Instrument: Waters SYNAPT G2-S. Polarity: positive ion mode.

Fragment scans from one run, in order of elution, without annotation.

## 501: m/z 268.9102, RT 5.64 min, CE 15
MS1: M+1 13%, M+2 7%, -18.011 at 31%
strong (>30%): 117.9858 161.8810 166.9329 186.0664 188.1564 210.8829
medium (5-30%): 113.9640 134.9046 148.9229 150.9122 151.0565 155.8575 156.0407 180.9243 185.9325 212.8751 228.8952 255.8809

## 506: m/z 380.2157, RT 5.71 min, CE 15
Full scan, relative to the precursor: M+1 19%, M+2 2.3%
strong (>30%): 267.1311 268.1359 380.2137
medium (5-30%): 154.0467 215.7711 266.1489 305.7803
weak (<5%): 119.1452 134.1440 135.8863 138.8488 163.9341 204.0498 221.1249 244.7279 249.1234 299.3381 354.7926

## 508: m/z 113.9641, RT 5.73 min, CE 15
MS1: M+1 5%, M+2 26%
strong (>30%): 54.7161

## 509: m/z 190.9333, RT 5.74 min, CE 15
strong (>30%): 107.0492 132.9021 132.9065 135.0442 150.9164 179.0719
medium (5-30%): 121.9796 124.0056 148.9010 151.9125 152.9022 168.9089

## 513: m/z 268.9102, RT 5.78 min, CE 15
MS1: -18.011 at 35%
strong (>30%): 135.0037 139.8675 173.0799 208.0874 210.8797 211.8816 229.1269 250.1493 263.9211 266.9372
medium (5-30%): 135.9113 163.0332 166.9308 172.1105 198.1408 227.1344 257.9724 261.8716

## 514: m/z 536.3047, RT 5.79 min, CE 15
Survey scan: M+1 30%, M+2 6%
strong (>30%): 324.1531 423.2219 536.3044
medium (5-30%): 225.0870 226.0873 278.1419 278.1526 325.1569 377.2145 424.2234
weak (<5%): 225.0769 281.0527 357.1994 377.6940 378.2148 405.2130 426.2236 492.3193

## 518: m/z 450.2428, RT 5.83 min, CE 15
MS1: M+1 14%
strong (>30%): 450.2436
medium (5-30%): 227.1434 295.0131 433.9963 448.1319
weak (<5%): 55.9754 70.9824 224.1196 235.1629 236.1005 248.8452 303.0873 328.1478 331.8015 402.8183 431.1083 437.7662 439.0815

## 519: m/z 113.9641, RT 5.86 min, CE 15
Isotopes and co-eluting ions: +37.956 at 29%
strong (>30%): 89.8183 92.8115

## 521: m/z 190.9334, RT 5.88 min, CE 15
strong (>30%): 72.9364 77.0366 105.0721 107.0499 132.9068 150.9170 174.0548 177.8806

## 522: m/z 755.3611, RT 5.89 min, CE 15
strong (>30%): 70.0655 184.0722 184.0772 201.0782 390.0040 422.9038 494.2312 596.3361 597.2797 621.7725 631.2974 696.6688 708.4515 713.9980 715.8528 720.3246 734.3674 742.3549

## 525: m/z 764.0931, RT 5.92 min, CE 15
strong (>30%): 70.0668 200.0947 258.7706 331.1827 337.2924 499.5150 501.0277 509.7719 515.2040 521.7337 617.8920 623.5002 624.5027 624.8908 689.0510 712.8795 748.0165 761.8785

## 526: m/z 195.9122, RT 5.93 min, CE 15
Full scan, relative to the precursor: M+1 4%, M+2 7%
strong (>30%): 55.9351 69.9337 97.9548 113.9372 113.9617 117.9349 126.1537 130.9000 147.9726 153.0699 170.1812 180.0900 188.8616

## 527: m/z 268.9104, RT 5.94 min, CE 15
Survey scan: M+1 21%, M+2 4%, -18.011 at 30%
strong (>30%): 51.0368 117.0401 132.9045 135.9678 140.8698 152.0628 155.8649 156.8892 165.0721 171.0273 172.8596 174.0647 184.1151 186.1294 210.8802 213.8265 226.9109 262.1708

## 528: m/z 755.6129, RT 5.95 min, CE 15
strong (>30%): 143.9816 169.1319 184.0752 198.1223 199.1809 211.1026 221.0743 227.7401 333.1967 463.6624 544.2491 546.2243 586.3649 595.4594 597.3110 613.4346 613.5355 719.5401

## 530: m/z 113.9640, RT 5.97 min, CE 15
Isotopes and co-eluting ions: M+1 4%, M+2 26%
strong (>30%): 53.0397 55.8992 68.0232 69.0140 73.9163 79.0365 82.9881 87.0305 92.8782 99.9630 110.0551
medium (5-30%): 69.9148 82.8966

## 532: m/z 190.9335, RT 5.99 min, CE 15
strong (>30%): 104.9559 107.0494 111.0693 129.9359 135.0735 151.0434 152.9069 152.9360 153.0643 160.1117 173.0989 183.8849

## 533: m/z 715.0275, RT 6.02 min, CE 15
strong (>30%): 121.0831 140.0688 180.1132 314.1597 411.1337 482.6708 575.4970 575.5130 576.4982 580.8256 609.2933 612.8179 681.8141 695.6815
medium (5-30%): 219.1501 543.9006 640.0219 641.3495

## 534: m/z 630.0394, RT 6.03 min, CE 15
strong (>30%): 111.0438 129.0686 130.0873 169.1342 226.0528 275.1751 277.1489 415.0826 432.2253 488.6960 504.1463 512.7279 524.1608 530.5604 546.6693 556.2305 588.1563 610.9147

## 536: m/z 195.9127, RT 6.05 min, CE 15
strong (>30%): 51.0384 74.0951 81.0424 97.9379 124.0250 136.1006 153.0793 156.9636 163.1436 163.1866 167.0858 169.1005 178.9285 182.1818 186.1126
medium (5-30%): 70.9445 71.9385 158.9469

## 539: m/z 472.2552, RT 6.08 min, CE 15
strong (>30%): 410.9209
medium (5-30%): 99.0413 137.0577 159.0050 174.1425 185.1346 233.1378 293.1278 300.1918 324.3127 325.2533 394.1366 411.7586 434.1992 436.1678 437.2387 440.3182 458.2596

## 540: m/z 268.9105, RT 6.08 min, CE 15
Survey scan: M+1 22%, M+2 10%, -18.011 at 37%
strong (>30%): 105.0777 131.0857 132.9041 134.9046 139.0948 157.1046 164.9261 167.9232 168.8666 172.8590 181.9375 202.0721 210.8775 210.8868 253.1991
medium (5-30%): 109.0993 128.0637 264.7496

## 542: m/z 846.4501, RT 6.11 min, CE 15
strong (>30%): 78.9338 136.0785 324.7525 348.2060 395.1528 454.3951 548.0701 679.3073 768.9435 782.4213 815.7562 815.7804 821.7628 825.9036 834.7812 840.4351 840.7821 846.4453

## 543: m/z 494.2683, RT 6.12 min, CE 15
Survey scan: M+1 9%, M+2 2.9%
strong (>30%): 494.2673
weak (<5%): 94.0494 98.0350 268.7750 285.9074 305.0945 325.2916 343.1940 358.6692 373.7063 384.2748 395.1283 397.7761 402.2825 440.2727 453.6910 462.4001 488.3154

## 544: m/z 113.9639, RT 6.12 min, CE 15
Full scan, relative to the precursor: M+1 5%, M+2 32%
strong (>30%): 62.5075 82.3743 85.5571

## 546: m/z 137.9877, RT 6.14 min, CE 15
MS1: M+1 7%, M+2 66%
strong (>30%): 96.9626 110.0380 121.0621 126.0509

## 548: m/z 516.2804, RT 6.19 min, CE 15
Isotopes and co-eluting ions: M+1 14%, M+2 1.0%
strong (>30%): 516.2783 516.2871
weak (<5%): 69.9888 70.0620 114.1086 117.0551 119.9696 121.1071 124.9399 128.0661 137.0939 227.1413 292.9060 327.9653 344.2719 430.2859 509.2659 514.7618

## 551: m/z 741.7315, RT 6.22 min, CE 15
strong (>30%): 599.4979 600.5092 601.5153 634.2995 678.0009 687.8302
medium (5-30%): 248.9074 313.2682 313.2755 511.1322 600.4939 601.5281 619.6609 658.2838 664.3221 674.6025 721.2542 724.8590

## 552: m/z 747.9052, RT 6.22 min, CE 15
strong (>30%): 70.0651 120.0794 184.0753 233.1346 275.2036 302.1489 452.2625 463.6957 469.2015 502.2741 578.5756 628.7262 653.1779 693.6777 702.4670 704.9614 722.3052 725.0435

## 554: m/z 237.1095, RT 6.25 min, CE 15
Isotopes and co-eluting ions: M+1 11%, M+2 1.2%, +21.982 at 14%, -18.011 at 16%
strong (>30%): 65.0686 69.0129 71.0939 73.0333 82.0173 82.9706 85.9976 121.9193 130.0035 132.9028 133.9063 133.9124 134.1803 149.9073 151.9231 177.9197 178.8998 185.1669

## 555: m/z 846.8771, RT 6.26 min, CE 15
strong (>30%): 84.0451 110.0703 120.0815 136.0771 237.1245 601.8124 746.0991 770.7934 793.4259 800.0812 800.6599 803.9820 809.8008 811.8160 819.0804 823.0698 830.6892 837.0643

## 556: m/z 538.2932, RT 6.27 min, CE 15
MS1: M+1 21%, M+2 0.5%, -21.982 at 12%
strong (>30%): 516.7034 523.9312 538.2864 538.3008
medium (5-30%): 134.0959 237.9387 243.1754 301.8313 304.1331 343.3702 351.0711 378.1926 421.1014 442.3940 444.2117 491.2543 494.9581 502.2236

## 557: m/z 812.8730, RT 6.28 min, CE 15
strong (>30%): 84.0438 86.0969 120.0802 129.1011 136.0773 184.0726 622.9417 634.8458 666.0598 701.0593 736.3781 751.8058 766.7097 778.9465 785.9789 807.4133 808.0775 810.4155

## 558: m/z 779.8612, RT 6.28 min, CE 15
strong (>30%): 184.0736
medium (5-30%): 86.0967 124.9988 692.1050 707.1008 723.4829 762.0309
weak (<5%): 110.0722 129.1049 185.0785 193.1110 633.3299 648.1713 721.4720 722.2405 741.2152 751.0015 776.3948

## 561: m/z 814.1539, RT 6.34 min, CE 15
strong (>30%): 86.0963 120.0804 184.0722 184.0771 623.3080 627.6525 673.5059 757.2213 761.1942 800.4460 811.7277
medium (5-30%): 187.1414 538.1982 585.2296 607.6729 711.0073 752.9078 766.7473

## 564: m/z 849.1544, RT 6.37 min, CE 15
strong (>30%): 110.0710 136.0762 184.0721 339.1224 399.1524 537.5950 583.9401 647.6732 700.3594 727.7090 739.0236 774.5272 782.5685 800.0769 803.6697 833.4127 834.2593 840.6045

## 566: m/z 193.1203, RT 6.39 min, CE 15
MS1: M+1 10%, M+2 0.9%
strong (>30%): 52.9419 52.9785 53.9000 55.0521 56.8929 56.9475 63.0070 67.9972 71.0294 73.9170 74.8960 76.0270 84.9717 97.9567 99.8569 135.1459 141.8716 155.2025

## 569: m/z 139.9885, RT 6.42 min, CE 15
strong (>30%): 87.0246 98.9613 102.9557 115.0568

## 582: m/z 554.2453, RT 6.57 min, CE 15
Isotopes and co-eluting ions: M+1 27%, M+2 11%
strong (>30%): 500.2138 518.2233 554.2439
medium (5-30%): 488.2127 501.2123 519.2275 520.2303 536.2301 536.2415 537.2396
weak (<5%): 355.1886 381.2080 446.1695 474.1998 476.2119 502.2137 538.2347 545.2411

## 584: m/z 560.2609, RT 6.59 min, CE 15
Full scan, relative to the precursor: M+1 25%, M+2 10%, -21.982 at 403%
strong (>30%): 560.2610
weak (<5%): 61.9254 202.1246 518.2236 519.2226 519.2323 520.2189 536.2015

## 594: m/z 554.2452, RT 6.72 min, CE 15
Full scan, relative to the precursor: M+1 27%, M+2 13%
strong (>30%): 518.2234 554.2437
medium (5-30%): 500.2081 500.2202 501.2170 519.2277 536.2346 537.2378
weak (<5%): 238.1721 429.2672 446.1686 482.1929 483.2025 488.2157 502.2163 517.2048 520.2243 535.2288

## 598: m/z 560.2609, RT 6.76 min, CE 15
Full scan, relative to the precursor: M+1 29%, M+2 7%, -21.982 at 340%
strong (>30%): 560.2654
medium (5-30%): 285.1855 320.0048 399.2388 518.2234 534.2147 553.2303 553.9095
weak (<5%): 184.0737 273.7856 390.0947 504.0043 525.7026 536.2292 541.2407 541.3320 542.2579 552.1931

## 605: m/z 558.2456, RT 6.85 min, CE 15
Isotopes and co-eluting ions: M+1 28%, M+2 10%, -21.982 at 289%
strong (>30%): 558.2452
weak (<5%): 148.1216 169.1049 181.1037 245.0090 268.0744 407.1292 439.3199 465.2918 482.9827 519.2344 520.1883 521.3420 540.2340 541.2385 541.6703 542.2496 552.2411

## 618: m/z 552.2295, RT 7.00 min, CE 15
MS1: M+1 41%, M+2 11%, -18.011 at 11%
strong (>30%): 513.3166 518.2216 534.2252 552.2278
medium (5-30%): 127.9907 388.1886 389.0143 465.2208 500.1525 502.7263 506.2205 511.3001 512.3063 514.7745 516.2104 519.2294 534.2057 535.2301

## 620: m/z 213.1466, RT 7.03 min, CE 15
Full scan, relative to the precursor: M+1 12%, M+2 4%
strong (>30%): 53.9104 64.0722 67.9046 73.0718 79.1026 91.0556 105.9054 106.1403 124.8625 128.0612 131.0839 139.8962 154.1209 169.8232
medium (5-30%): 122.9748 148.9107 188.9185 205.8128

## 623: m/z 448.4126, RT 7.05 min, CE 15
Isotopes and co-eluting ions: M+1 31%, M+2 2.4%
strong (>30%): 448.4144
medium (5-30%): 93.0700 117.0726 119.0869 145.1006 147.1172 159.1165 175.1485 184.1125 210.0642 215.1162 243.1706 259.1764 284.6843 310.3133 343.0686 431.3160 443.1482

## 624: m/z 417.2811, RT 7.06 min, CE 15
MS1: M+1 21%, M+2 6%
strong (>30%): 417.2820
weak (<5%): 133.0990 140.0708 142.0784 143.0847 157.0683 162.9483 183.9991 200.1212 247.1526 278.9006 279.1546 335.0404 337.1914 350.3048 361.1485 368.1994 391.1092

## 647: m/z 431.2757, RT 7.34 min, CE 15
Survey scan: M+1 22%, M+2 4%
strong (>30%): 121.1024 431.2713 431.2802
medium (5-30%): 136.1247 153.0718 157.1032 164.0174 187.1474 213.1636 215.1430 229.1539 232.1666 253.1966 262.1837 318.8472 365.9260 391.1830 413.2278

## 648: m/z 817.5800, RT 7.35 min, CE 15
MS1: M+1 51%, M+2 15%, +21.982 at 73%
strong (>30%): 184.0739 551.2042 560.2615
medium (5-30%): 91.0535 148.0046 185.0759 413.2647 413.2714 502.2611 516.1764 516.1896 533.1949 542.2631 552.2083 554.2485 561.2655 633.7697 679.5309

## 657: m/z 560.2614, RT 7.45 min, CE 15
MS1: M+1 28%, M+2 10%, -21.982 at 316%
strong (>30%): 560.2616
weak (<5%): 518.2270 519.2346 542.2496 543.2474 543.2570 554.2390

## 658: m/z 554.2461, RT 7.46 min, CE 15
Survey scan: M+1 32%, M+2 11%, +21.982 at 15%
strong (>30%): 500.2130 536.2339 554.2441
medium (5-30%): 501.2172 518.2233 519.2283 537.2397
weak (<5%): 248.0251 313.2753 429.2397 482.1950 498.1958 502.2189 503.2141 520.2285 536.1981 538.2266 538.2407

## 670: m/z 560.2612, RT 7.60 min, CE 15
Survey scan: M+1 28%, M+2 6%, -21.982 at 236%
strong (>30%): 560.2607
weak (<5%): 239.1719 325.2636 542.2459 543.2598 544.1686 550.8475 554.2423

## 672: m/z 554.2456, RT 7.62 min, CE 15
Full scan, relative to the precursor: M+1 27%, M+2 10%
strong (>30%): 536.2347 554.2444
medium (5-30%): 313.2726 500.2093 500.2191 501.2102 501.2211 518.2222 537.2361
weak (<5%): 155.0107 161.1334 184.0695 204.9703 429.2398 499.2018 502.2100 519.2194 519.2290

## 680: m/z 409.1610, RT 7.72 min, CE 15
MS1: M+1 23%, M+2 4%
strong (>30%): 409.1611
weak (<5%): 289.1027

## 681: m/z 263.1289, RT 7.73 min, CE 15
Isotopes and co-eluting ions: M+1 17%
strong (>30%): 247.0981 248.1049 263.1286
medium (5-30%): 132.0672 247.0930 249.1079
weak (<5%): 77.0391 103.0407 144.0866 146.0703 161.0990 203.1451 206.0866 219.0912 220.0916 221.0973 235.0915 236.0874

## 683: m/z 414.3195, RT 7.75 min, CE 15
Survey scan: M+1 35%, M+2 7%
strong (>30%): 79.0537 91.0543 107.0859 128.0623 131.0862 133.1012 145.1029 175.1534 184.0750 185.1297 200.7753 210.2258 213.1638 256.1465 260.2024 367.1828 396.2927 414.3185

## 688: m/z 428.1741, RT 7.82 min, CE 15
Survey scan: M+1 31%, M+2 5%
strong (>30%): 91.0540 105.0701 107.0895 130.0795 142.0876 143.0846 145.1004 146.1034 147.1181 155.0885 157.1026 159.1191 185.1316 210.0871 213.1591 253.1979 259.1543 396.3003

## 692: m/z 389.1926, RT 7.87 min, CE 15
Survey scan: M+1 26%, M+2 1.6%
strong (>30%): 389.1934
medium (5-30%): 77.0958 83.0936 89.0215 99.0455 132.0354 137.1346 158.9062 165.9987 184.0723 251.0366 262.9294 264.1953 273.1337 276.2717 296.2717 325.1928 332.1900

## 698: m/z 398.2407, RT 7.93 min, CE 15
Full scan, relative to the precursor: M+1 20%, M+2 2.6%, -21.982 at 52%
strong (>30%): 398.2408

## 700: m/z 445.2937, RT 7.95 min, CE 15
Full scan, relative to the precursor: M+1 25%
strong (>30%): 445.2939
weak (<5%): 85.0291 91.0551 93.0710 119.0847 131.0856 135.1164 145.1009 159.1153 161.1326 171.1169 175.1104 185.1325 201.1646 253.1939 267.1751 271.2098 428.3896

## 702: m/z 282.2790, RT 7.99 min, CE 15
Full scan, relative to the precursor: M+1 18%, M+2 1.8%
strong (>30%): 95.0857 122.9865 128.0600 141.0670 141.0739 144.0926 155.0862 167.0859 168.0922 170.0594 176.8630 183.1198 185.1346 195.1137 196.1212 197.1347 206.0744 256.0690
